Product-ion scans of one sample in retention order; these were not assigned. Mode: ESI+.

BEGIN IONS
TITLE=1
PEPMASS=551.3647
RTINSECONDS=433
461.2615 100
462.2592 92
207.9964 83
367.3202 73
120.9660 69
443.2527 68
342.3099 66
341.3018 60
479.2412 56
176.9921 41
504.2781 38
463.2513 37
368.3259 34
173.0210 33
END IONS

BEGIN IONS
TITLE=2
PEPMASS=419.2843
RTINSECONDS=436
142.0555 100
149.0282 64
223.9940 62
171.0639 56
378.1533 56
227.1326 55
163.0157 52
229.1407 51
77.9228 50
103.0576 50
373.0694 50
220.0291 49
303.6906 49
373.2463 49
END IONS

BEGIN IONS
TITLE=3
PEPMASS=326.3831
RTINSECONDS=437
186.2209 100
136.9314 72
112.9925 71
187.2344 48
102.9263 45
147.1217 45
220.9896 38
247.1137 38
131.0841 35
281.1370 34
287.9420 34
131.0567 33
167.0477 33
115.0540 32
END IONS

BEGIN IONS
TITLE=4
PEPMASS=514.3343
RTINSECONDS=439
104.1082 100
425.3007 75
175.1411 73
358.6568 73
488.3097 71
511.2958 69
493.3134 57
235.0473 53
492.8051 52
267.2112 51
294.3240 51
466.3350 51
384.7110 48
455.1972 47
END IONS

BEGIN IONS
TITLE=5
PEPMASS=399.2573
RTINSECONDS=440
109.1043 100
185.0034 100
197.0105 94
121.0721 85
285.7176 83
214.1527 81
159.1184 79
136.9896 77
208.9220 77
267.9927 77
278.0655 77
396.2777 77
132.0956 75
371.2038 75
END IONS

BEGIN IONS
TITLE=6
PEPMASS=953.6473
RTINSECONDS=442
488.3112 100
489.3134 31
326.2377 14
492.3348 12
312.3332 11
467.3255 11
490.2907 11
491.3136 11
521.4067 10
510.2732 10
486.7758 10
449.2462 9
291.2172 9
490.3215 9
END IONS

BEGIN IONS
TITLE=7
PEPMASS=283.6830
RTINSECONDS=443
91.0574 100
95.0833 96
104.1109 95
221.0113 84
235.9665 82
241.1246 77
112.9883 75
135.1137 75
184.0726 75
176.9816 73
120.1278 71
244.9409 71
254.9608 71
264.0516 71
END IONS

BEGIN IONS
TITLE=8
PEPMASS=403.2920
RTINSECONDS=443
173.1299 100
366.4124 89
157.1025 84
209.1309 84
117.0688 79
183.1120 73
181.1068 72
171.1156 69
105.0676 67
161.1273 67
169.1006 65
133.1056 64
294.2258 60
246.2291 50
END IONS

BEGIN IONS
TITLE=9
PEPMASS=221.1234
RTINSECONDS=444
100.9750 100
131.0037 84
134.9379 61
217.0662 58
133.0740 57
196.0430 57
105.0798 53
175.1041 52
201.0799 51
149.0235 48
143.0892 46
181.0479 43
119.0851 42
149.0861 42
END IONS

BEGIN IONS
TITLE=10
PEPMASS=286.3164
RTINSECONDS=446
104.1065 100
171.1065 53
210.9666 45
129.0187 41
131.0067 39
219.1533 38
284.3433 38
216.0676 37
174.9831 36
268.2143 36
148.9526 35
146.1193 35
125.0038 34
241.0037 34
END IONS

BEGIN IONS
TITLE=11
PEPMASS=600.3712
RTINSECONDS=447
473.2992 100
474.2957 39
532.3737 37
265.1559 19
257.1140 18
393.0158 17
375.6537 16
475.3219 16
535.0381 15
313.1028 15
104.1092 15
374.2971 15
106.0512 14
187.0638 14
END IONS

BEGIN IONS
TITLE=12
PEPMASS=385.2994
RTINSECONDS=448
143.0797 100
276.1172 100
184.0732 93
189.0807 84
273.1224 75
195.0189 74
178.0134 70
194.1207 70
133.0947 67
149.0351 64
310.8741 64
131.0909 62
149.0988 62
199.0615 62
END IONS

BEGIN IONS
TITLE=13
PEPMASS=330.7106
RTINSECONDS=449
275.1843 100
284.1788 91
296.0603 88
229.0896 61
142.0176 57
293.1744 57
289.1506 53
178.0451 52
275.7967 52
173.0272 50
188.0368 49
233.1015 49
210.9753 48
270.2652 45
END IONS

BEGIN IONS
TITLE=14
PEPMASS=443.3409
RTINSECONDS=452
341.2047 100
337.2019 73
360.8053 71
413.7363 71
422.4083 71
149.1348 68
243.2123 68
184.0760 67
202.1260 67
160.0436 65
213.9838 65
247.2391 65
356.8617 65
163.0361 62
END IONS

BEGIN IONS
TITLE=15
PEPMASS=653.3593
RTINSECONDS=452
293.1736 100
374.3055 84
376.3139 83
575.3046 79
388.3070 78
594.3184 78
280.1902 66
364.1512 62
225.1604 61
244.0511 59
72.9061 57
635.3264 57
221.0845 56
417.2740 56
END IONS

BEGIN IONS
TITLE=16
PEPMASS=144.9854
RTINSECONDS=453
103.9566 100
123.9633 58
104.0053 47
131.9575 46
127.0503 38
134.9425 38
63.0329 5
END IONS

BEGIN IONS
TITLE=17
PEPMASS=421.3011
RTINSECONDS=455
250.1440 100
209.1197 75
309.2025 73
147.1188 69
194.1111 57
197.1398 53
403.2894 53
404.2959 52
131.0841 46
149.1299 45
121.1006 44
252.2336 44
145.0982 42
166.9397 42
END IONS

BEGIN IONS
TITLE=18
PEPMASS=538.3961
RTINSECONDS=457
184.0744 100
104.1111 68
368.3186 53
355.3178 51
520.3740 49
367.1945 43
364.6905 37
385.2810 36
368.2033 33
384.2074 31
157.0538 31
173.0177 31
424.2918 31
282.3129 30
END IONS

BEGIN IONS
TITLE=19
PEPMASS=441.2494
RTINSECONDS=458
341.1788 100
175.1504 91
337.2931 86
131.0021 84
317.0704 84
221.9494 82
203.1342 79
212.1476 79
77.0661 77
272.8693 77
197.0392 75
308.3282 75
254.1559 68
385.0897 68
END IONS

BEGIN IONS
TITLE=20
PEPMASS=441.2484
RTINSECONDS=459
185.0492 100
250.1736 98
203.0773 83
329.3282 83
180.1411 80
263.1306 80
289.0643 80
325.2989 80
237.0500 78
161.1330 76
219.1678 76
299.2362 76
123.1194 74
342.1830 74
END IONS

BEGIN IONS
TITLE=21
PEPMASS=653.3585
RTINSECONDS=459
376.3152 100
374.2973 99
535.1619 51
651.2361 50
576.3219 45
269.2385 44
554.3135 44
348.2067 43
377.2232 42
364.1698 39
426.2680 39
195.1106 38
377.2628 38
387.8831 38
END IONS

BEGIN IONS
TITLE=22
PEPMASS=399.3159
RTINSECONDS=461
229.1073 100
139.1173 92
231.0817 92
338.2729 88
286.3128 83
123.1193 81
165.1212 81
285.1060 79
336.3064 79
312.2895 75
341.1810 73
229.1525 71
200.1494 69
150.0888 63
END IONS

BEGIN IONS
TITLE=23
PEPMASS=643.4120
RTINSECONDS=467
341.1778 100
342.1790 20
325.1993 19
343.1912 7
407.2357 7
326.2078 6
360.1799 6
225.9403 6
375.2985 6
314.3860 6
198.9688 5
386.2151 5
609.2900 5
294.9994 5
END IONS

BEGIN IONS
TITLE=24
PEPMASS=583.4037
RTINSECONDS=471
432.1917 100
581.3229 93
426.8295 89
404.2895 84
523.0582 81
507.3421 79
191.1473 77
239.1386 74
346.2638 74
374.2971 74
314.6582 70
392.2651 70
381.2952 67
502.7485 67
END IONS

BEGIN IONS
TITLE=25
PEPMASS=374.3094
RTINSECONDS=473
179.1426 100
374.3047 41
303.2365 25
183.1159 24
299.0505 17
362.1333 17
321.2519 15
372.2243 15
107.0908 14
93.9903 14
109.0658 14
123.0792 14
157.1037 14
121.0698 13
END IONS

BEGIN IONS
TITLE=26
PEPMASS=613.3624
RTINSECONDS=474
209.1406 100
109.1021 77
249.1674 72
211.1502 67
187.1182 60
177.0903 56
233.1532 55
290.1959 55
117.0717 53
223.1549 53
383.2212 53
303.1534 50
299.1813 49
149.0618 49
END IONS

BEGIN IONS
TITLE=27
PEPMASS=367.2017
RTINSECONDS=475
271.0967 100
167.0426 98
159.1233 93
175.0278 93
150.9926 82
228.1085 82
344.1557 82
251.1757 80
209.0629 79
231.1062 75
265.1168 73
77.0486 71
119.0808 71
338.2404 71
END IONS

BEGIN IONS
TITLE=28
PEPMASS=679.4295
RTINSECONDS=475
403.2676 100
340.0584 92
421.2144 90
677.4105 87
521.3249 84
621.4456 82
395.2203 79
421.2553 74
208.0109 70
588.0684 70
355.3441 67
425.1942 66
369.1931 64
373.2046 64
END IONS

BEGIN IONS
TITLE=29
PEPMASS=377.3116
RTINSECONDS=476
123.0814 100
321.2401 86
124.0836 48
322.2484 40
335.2489 36
109.0730 35
111.0776 34
303.2304 34
104.0581 32
241.0443 30
332.2277 30
105.0737 26
117.0695 26
161.1306 26
END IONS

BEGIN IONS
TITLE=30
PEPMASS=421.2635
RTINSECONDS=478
153.0547 100
421.2581 35
135.0413 17
359.3134 17
217.0898 15
343.1966 15
221.1555 15
229.0866 15
227.1236 14
112.1016 14
116.0789 14
158.9377 13
221.0489 13
171.0636 13
END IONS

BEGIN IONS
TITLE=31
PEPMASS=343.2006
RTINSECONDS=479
287.2267 100
187.1536 94
159.0883 93
147.0774 91
263.1514 91
104.9973 87
117.0631 85
166.0318 85
292.0909 85
132.9640 83
251.0939 81
95.0856 78
201.0998 76
233.0864 76
END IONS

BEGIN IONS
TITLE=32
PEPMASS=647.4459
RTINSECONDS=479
343.1926 100
344.1951 34
361.2066 24
327.2187 18
345.1936 15
139.1246 13
373.2251 12
362.2109 12
237.1575 10
407.2803 10
515.3350 10
347.1786 10
134.0771 9
155.1119 9
END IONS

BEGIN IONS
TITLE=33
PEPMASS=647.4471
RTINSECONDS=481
343.1933 100
361.2038 59
327.2229 39
471.2943 33
362.2112 32
344.1965 29
328.2312 27
526.3264 26
368.2424 23
399.2147 23
363.2134 23
190.1139 22
153.1277 22
273.2079 21
END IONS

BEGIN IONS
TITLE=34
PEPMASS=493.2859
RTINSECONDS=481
185.0812 100
183.0674 84
433.2568 82
371.2226 75
161.0608 73
167.0706 69
225.0776 69
241.1469 65
184.0713 64
189.0698 61
381.1563 61
203.0916 53
166.0639 52
371.9554 49
END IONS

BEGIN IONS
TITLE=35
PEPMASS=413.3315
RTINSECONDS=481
367.1960 100
153.0524 47
331.2200 42
397.7566 27
313.2104 24
254.2003 24
386.2152 24
130.9998 23
249.0825 23
272.9119 21
295.1848 21
329.2199 21
327.2210 20
187.0391 19
END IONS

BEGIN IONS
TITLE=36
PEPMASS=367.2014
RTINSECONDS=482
152.0116 100
219.0735 75
220.0408 68
223.0625 57
129.1588 55
303.1288 55
185.1250 53
145.1008 52
205.0162 52
221.1365 52
170.0257 51
193.0781 51
231.0671 50
153.0661 49
END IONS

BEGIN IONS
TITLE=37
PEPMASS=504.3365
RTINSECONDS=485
504.3317 100
197.0774 92
444.3137 85
501.3755 81
236.1334 63
392.2024 56
335.1579 51
502.3823 48
393.1911 46
254.1437 42
502.3228 40
240.1058 36
332.1796 36
186.0008 35
END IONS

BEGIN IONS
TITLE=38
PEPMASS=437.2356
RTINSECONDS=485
343.1961 100
395.2084 80
191.0947 59
303.0770 55
150.0402 52
114.1272 51
189.0697 49
371.2073 48
96.0545 46
108.0900 46
202.9781 46
297.1809 46
339.2551 46
177.1617 44
END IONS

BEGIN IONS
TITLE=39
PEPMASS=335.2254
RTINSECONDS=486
224.1274 100
168.0309 78
110.1044 66
175.0515 53
95.0903 48
119.0849 48
153.1229 44
225.1335 42
243.1223 42
225.0887 40
300.1495 40
97.9698 39
104.9983 39
123.1195 39
END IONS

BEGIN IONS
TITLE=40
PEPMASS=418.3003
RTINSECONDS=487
153.0547 100
171.0659 43
135.0465 32
309.1342 26
125.0626 25
350.2134 21
153.0780 19
343.1928 16
107.0468 15
349.2120 15
290.2264 14
154.0600 13
309.0382 13
289.2575 13
END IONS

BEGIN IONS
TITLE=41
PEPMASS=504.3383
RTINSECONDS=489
444.3023 100
332.1841 86
236.1248 84
197.0788 71
190.1234 70
392.2036 70
333.1970 64
325.2451 50
273.0796 49
280.0834 45
335.1457 44
252.1165 42
286.8488 42
106.9981 41
END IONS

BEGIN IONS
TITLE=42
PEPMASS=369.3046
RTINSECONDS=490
293.9679 100
203.1795 93
154.0453 84
287.0815 84
172.1224 81
227.0216 81
164.1510 75
203.0802 75
328.2239 70
348.1028 70
213.9312 68
361.2474 68
129.0661 65
256.2607 65
END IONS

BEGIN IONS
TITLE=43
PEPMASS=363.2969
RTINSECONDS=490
179.1430 100
138.0982 25
159.1182 23
131.0043 22
297.2324 22
109.0675 21
181.1496 21
180.1488 21
145.1017 20
193.1703 20
105.0696 19
112.9904 19
121.0720 19
275.1952 19
END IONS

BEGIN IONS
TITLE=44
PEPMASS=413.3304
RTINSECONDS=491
413.3246 100
153.0541 37
210.1114 23
191.1111 22
153.0266 21
171.0663 21
173.0979 19
180.1757 18
257.0703 18
369.2177 18
133.0693 18
182.1145 17
227.1413 17
164.9857 17
END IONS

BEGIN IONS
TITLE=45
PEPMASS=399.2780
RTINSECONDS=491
153.0544 100
125.0607 14
171.0611 11
177.1642 10
379.0746 9
154.0659 8
182.1097 8
270.8965 8
107.0515 8
172.0804 8
200.1325 8
296.2961 8
135.0437 8
205.1301 8
END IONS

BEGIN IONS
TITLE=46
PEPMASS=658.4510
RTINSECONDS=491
323.1856 100
267.1249 85
415.1767 54
527.2928 20
268.1224 17
376.3302 16
433.1814 14
471.2365 14
149.0616 13
219.1724 12
528.3099 12
205.1216 11
381.2530 10
324.1876 7
END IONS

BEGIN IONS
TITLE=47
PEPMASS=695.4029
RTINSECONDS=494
369.2002 100
377.3190 75
376.3111 69
376.3376 69
695.3990 55
184.0812 49
304.8987 46
303.0595 45
352.1807 44
508.4178 43
309.2075 42
297.0950 41
383.2208 41
403.2810 40
END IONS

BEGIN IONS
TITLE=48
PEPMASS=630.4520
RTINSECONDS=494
376.3159 100
447.2961 94
175.1330 73
215.1450 63
186.1251 62
117.0931 59
233.1668 56
244.1627 56
429.3161 55
206.1406 54
560.0026 53
279.0928 51
317.1623 51
246.1134 49
END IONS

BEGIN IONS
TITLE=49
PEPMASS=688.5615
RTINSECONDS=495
376.3181 100
377.3232 40
336.2228 14
184.0677 14
378.3168 12
377.2231 11
377.7934 10
218.9263 9
570.8640 9
101.0590 9
152.0754 9
179.0715 9
630.4232 9
629.3954 8
END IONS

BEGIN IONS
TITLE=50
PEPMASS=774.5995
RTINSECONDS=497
421.2552 100
376.3171 31
377.3231 24
422.2589 17
681.7445 15
706.3983 14
343.2183 13
418.2847 13
439.2412 13
601.3133 13
648.7088 13
463.3477 12
487.7289 12
161.1330 12
END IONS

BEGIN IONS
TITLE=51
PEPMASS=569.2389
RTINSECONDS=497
184.0780 100
106.0531 68
262.1388 68
131.0703 63
383.3464 63
306.7015 59
360.8691 52
174.0863 51
123.1238 50
185.0781 50
489.3389 45
376.3131 44
220.1530 43
263.1500 42
END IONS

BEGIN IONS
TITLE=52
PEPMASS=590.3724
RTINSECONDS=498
590.3637 100
588.3549 77
223.0967 45
530.3362 45
335.2185 34
277.1760 32
277.1383 29
223.0150 25
224.1041 24
470.3184 24
297.1637 23
133.1015 22
297.1911 21
440.3097 21
END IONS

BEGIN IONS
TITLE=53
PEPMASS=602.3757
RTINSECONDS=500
602.3668 100
335.2109 94
292.1502 56
292.0568 51
255.0876 50
161.1028 48
220.1532 48
287.1968 48
239.2062 44
388.2755 44
246.1449 43
275.1458 43
293.1667 42
521.3932 42
END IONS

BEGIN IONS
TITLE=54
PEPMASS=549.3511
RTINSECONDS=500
377.2002 100
335.2150 61
437.2235 53
235.1310 53
322.1748 44
231.1396 42
326.1145 42
323.1657 41
336.1840 40
263.1211 39
546.4463 39
133.0994 38
258.1376 36
547.3400 36
END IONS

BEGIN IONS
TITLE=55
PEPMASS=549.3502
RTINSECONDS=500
489.3161 100
378.2296 94
377.1974 76
235.1236 63
313.7232 41
231.0005 40
307.2703 39
416.2541 39
447.2702 39
179.1490 38
379.1683 37
308.9052 36
341.2967 36
217.1250 35
END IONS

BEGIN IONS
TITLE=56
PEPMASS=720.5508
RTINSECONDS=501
250.1773 100
221.1754 81
236.1686 44
335.2229 32
615.1213 25
152.0682 24
249.1808 24
413.2762 23
419.1748 22
134.0356 21
402.3468 21
450.8425 21
313.2118 20
247.1796 19
END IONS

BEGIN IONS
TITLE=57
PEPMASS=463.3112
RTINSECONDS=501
351.1846 100
294.3149 69
444.3538 68
414.2951 65
428.1998 59
221.1141 58
347.2347 58
149.9892 56
260.9208 56
327.8565 56
109.0980 55
293.1463 54
307.1482 52
246.9669 51
END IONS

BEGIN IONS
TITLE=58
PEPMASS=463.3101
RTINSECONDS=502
463.3046 100
351.1744 65
267.0323 49
127.0325 47
342.3011 44
344.2998 44
405.2823 43
296.1459 41
95.0914 41
299.0590 41
402.3108 41
214.9193 39
264.1359 39
352.1782 38
END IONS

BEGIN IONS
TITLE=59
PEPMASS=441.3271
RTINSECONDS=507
181.0487 100
109.0653 59
125.0594 55
380.2076 34
439.3709 28
313.2103 27
393.2050 27
265.1460 26
205.1276 25
235.0503 25
119.0418 24
329.2453 24
356.2339 24
308.9156 23
END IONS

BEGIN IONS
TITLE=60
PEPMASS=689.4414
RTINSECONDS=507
157.0987 100
329.0539 98
546.5765 96
237.1697 92
403.9291 90
608.4580 90
291.2207 88
353.2426 85
276.1702 83
216.9197 81
278.2346 81
242.1611 79
447.3044 79
197.1091 77
END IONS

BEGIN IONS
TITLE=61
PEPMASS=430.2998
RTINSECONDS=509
318.1696 100
319.1743 21
101.0590 18
168.0912 18
157.1037 17
427.2528 17
359.2719 16
134.1254 16
312.1950 16
173.1318 15
312.3111 15
220.1561 15
241.0505 15
331.2164 14
END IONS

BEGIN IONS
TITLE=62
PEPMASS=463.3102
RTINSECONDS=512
463.3045 100
351.1736 66
178.0965 62
250.1486 50
236.1929 35
232.1362 31
191.1124 30
162.0870 28
149.0948 27
209.8262 26
461.3026 26
352.2207 25
261.0236 25
385.2577 25
END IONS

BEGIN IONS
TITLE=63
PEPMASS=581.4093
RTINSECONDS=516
184.0711 100
173.1359 53
171.1194 50
237.1662 49
221.1519 34
325.1982 31
421.3203 31
145.0672 31
469.2869 31
175.1540 30
133.1015 30
179.1487 29
421.2443 29
207.1186 28
END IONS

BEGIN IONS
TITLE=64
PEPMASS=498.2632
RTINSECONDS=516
347.1437 100
496.3310 62
342.1739 49
313.1431 46
331.1604 46
266.1216 40
339.6839 38
145.1056 35
281.1368 35
357.9937 35
265.0874 35
341.1809 35
353.1823 35
221.0338 34
END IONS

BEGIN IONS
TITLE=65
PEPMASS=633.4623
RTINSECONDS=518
633.4538 100
631.4639 93
331.2267 82
215.1768 72
575.3596 70
121.1004 68
315.1698 68
239.1805 67
359.2520 65
226.9530 64
541.3992 60
229.1978 60
265.1955 60
267.2119 53
END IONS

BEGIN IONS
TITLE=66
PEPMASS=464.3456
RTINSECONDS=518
250.1449 100
306.2043 50
191.1057 43
406.2159 43
163.1096 39
222.1211 39
281.1768 38
278.1480 37
343.2182 35
196.1767 35
406.3122 35
415.2633 35
193.1250 33
230.7582 33
END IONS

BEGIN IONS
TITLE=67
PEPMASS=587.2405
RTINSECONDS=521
280.1172 100
278.1890 91
414.2954 85
275.1527 80
223.0956 78
276.1639 78
346.1454 78
512.2225 78
238.1088 76
158.1259 74
433.2808 74
256.2611 72
381.2876 72
531.3848 72
END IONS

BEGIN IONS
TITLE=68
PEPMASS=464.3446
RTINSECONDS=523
250.1432 100
191.1101 61
149.0984 57
287.1695 46
349.1660 42
353.2179 42
309.2202 41
203.1031 40
177.1036 39
209.1199 39
263.1665 39
190.1196 38
149.0231 36
163.1073 36
END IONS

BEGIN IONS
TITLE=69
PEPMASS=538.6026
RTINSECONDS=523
191.1087 100
298.1391 96
421.2513 93
384.2699 91
426.2250 71
536.6119 69
395.4776 67
195.0690 62
362.4288 61
343.1632 60
203.1228 58
350.2302 58
365.2086 56
407.9230 56
END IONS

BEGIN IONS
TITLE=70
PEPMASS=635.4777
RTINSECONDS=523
211.0933 100
632.4175 94
325.1649 91
158.9627 84
226.9485 84
633.4327 80
45.9750 71
107.0888 66
172.1225 66
215.1907 66
363.2097 66
334.2406 64
602.3342 63
162.9471 62
END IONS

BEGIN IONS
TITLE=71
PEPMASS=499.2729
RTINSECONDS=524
341.1759 100
194.0806 57
226.9463 47
276.1338 41
361.6600 39
315.1641 38
215.1353 34
364.1852 34
361.1643 33
349.1583 31
417.8676 31
99.0503 30
326.1576 30
213.0876 29
END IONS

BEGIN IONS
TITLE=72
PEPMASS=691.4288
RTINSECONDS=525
235.1723 100
135.0836 83
385.2335 79
689.4183 71
385.3317 68
257.1695 66
381.2998 66
184.0744 63
495.2477 62
352.1784 61
382.2981 59
684.0332 59
310.9056 58
191.1141 57
END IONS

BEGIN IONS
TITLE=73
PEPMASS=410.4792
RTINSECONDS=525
255.1436 100
131.0909 90
109.1004 87
211.0792 85
135.0050 82
190.1001 82
121.1048 78
340.1281 77
217.1248 73
353.2873 70
186.9248 68
226.2096 67
193.1252 65
231.1365 65
END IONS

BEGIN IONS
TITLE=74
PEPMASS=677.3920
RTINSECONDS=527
287.1962 100
187.0936 90
165.0933 88
335.2018 83
250.1926 79
605.3468 79
106.9487 77
310.8601 77
621.4357 77
270.9802 75
404.2651 75
675.4284 73
345.1237 71
437.8744 71
END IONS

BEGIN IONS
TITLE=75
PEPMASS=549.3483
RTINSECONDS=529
549.3419 100
225.0749 41
489.3199 28
377.1944 20
281.1371 15
437.2151 13
226.0771 13
490.3151 13
161.0604 12
265.0844 12
433.2495 11
439.2232 11
225.0517 11
197.0810 9
END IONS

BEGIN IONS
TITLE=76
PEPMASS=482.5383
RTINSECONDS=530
225.0796 100
258.2790 97
480.5048 95
450.4789 71
65.8980 68
351.1843 67
301.2158 65
191.1031 64
195.1023 63
230.2568 63
153.1573 61
341.2319 60
159.1158 59
320.1896 59
END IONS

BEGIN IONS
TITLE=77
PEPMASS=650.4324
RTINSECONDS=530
650.4229 100
590.4059 88
568.4169 63
569.4295 46
396.2854 45
568.5080 34
243.9359 33
314.9051 30
363.0921 30
552.1650 30
283.1094 30
449.2968 30
145.1057 29
312.1527 29
END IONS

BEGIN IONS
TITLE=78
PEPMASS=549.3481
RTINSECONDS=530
549.3399 100
225.0753 40
489.3166 29
281.1383 23
185.0794 22
490.3234 21
437.2109 17
377.1926 14
491.3315 14
226.0806 13
207.0646 13
133.0657 11
179.0745 10
379.2077 9
END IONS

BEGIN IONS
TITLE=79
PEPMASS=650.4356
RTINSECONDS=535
650.4264 100
590.3938 49
591.4046 48
322.8804 46
343.6609 42
495.3627 41
481.3667 40
283.1160 39
127.0795 38
345.1679 38
278.1647 37
317.1765 37
437.8492 37
233.0770 37
END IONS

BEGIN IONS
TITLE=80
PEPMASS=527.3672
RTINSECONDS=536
225.0786 100
207.0640 95
185.0799 80
161.0596 50
167.0729 44
463.3119 43
524.6035 42
525.6096 35
461.9351 34
226.0899 33
235.1283 33
147.0420 32
183.0700 31
207.1076 31
END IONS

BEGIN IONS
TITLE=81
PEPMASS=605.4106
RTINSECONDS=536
605.4017 100
226.9459 37
603.4102 36
603.3936 31
423.3865 29
344.2260 28
546.3720 27
258.8225 25
271.1297 24
153.0490 24
204.1369 24
543.3344 24
223.1579 22
317.1821 22
END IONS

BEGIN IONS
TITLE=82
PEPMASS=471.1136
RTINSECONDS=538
172.1159 100
116.0530 39
173.1154 15
286.0348 13
358.3180 9
251.0370 9
468.3751 9
171.0067 9
469.3179 8
229.0805 8
273.1356 8
468.8135 8
48.0532 7
117.0569 7
END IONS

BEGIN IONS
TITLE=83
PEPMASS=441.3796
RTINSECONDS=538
441.3738 100
181.0522 80
287.2448 43
183.0539 37
139.0471 28
161.1344 28
181.0747 27
182.0596 26
174.0785 25
423.3904 25
141.0563 24
177.1644 22
257.2334 22
349.2736 22
END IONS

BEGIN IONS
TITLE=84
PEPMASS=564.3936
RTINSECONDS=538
197.0802 100
226.9532 100
505.3569 92
158.9602 82
483.4032 81
504.3630 79
392.2386 78
452.2589 70
503.3260 66
176.1011 64
333.1971 56
334.1714 55
177.0850 54
365.3155 54
END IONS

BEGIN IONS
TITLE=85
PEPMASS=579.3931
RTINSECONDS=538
184.0752 100
235.1302 93
577.3699 77
209.1291 48
238.1054 41
142.0816 37
207.1392 37
282.3096 36
576.3652 36
330.8869 35
226.9467 33
104.1150 32
159.1158 32
467.2701 32
END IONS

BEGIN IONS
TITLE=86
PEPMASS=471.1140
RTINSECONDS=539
172.1150 100
116.0539 54
204.0855 14
399.2146 13
174.1089 12
299.2810 11
469.3823 11
139.0787 10
226.2575 10
306.3358 10
332.2603 10
175.1409 9
377.8166 9
414.3109 9
END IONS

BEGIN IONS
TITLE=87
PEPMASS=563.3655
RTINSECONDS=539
563.3585 100
197.0809 53
239.0903 31
158.9676 29
451.2371 29
504.3631 23
503.2407 22
560.3890 22
561.3954 22
180.1759 18
247.1418 18
167.0680 18
286.9432 16
474.7271 16
END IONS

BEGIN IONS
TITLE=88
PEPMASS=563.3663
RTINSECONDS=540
179.0691 100
197.0811 90
226.9519 71
560.3890 60
503.3324 58
504.3335 55
451.2281 50
561.3970 49
236.1297 45
240.0995 42
239.0955 41
151.0740 38
391.2147 34
158.9664 32
END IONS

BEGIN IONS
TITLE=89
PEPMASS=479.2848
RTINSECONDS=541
477.3138 100
254.2865 68
477.3677 54
258.2744 51
464.5167 47
176.8095 38
182.1636 38
477.2708 38
151.0805 35
366.2038 33
197.0838 33
287.3141 32
286.3063 31
348.8346 31
END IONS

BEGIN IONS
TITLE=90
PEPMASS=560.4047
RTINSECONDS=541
197.0800 100
503.3347 82
448.2646 77
558.3781 63
449.2727 58
179.0688 43
391.2059 43
500.3563 43
151.0749 42
236.1359 39
239.0963 37
451.2410 34
170.0553 32
528.3143 32
END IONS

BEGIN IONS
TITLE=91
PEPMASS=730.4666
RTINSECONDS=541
242.1547 100
671.4449 100
519.3179 93
197.0810 89
570.4883 89
400.2433 85
398.2925 84
525.2629 79
300.8772 75
158.9626 74
288.9256 74
306.1706 74
378.9005 74
244.8069 72
END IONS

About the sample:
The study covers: Acropora, Porites
Acquired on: maXis
Material: coral or algae tissue disc
Transect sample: A
Extract: 70% methanol
Setting: Flint island
Method: maXis qTOF positive mode
Title: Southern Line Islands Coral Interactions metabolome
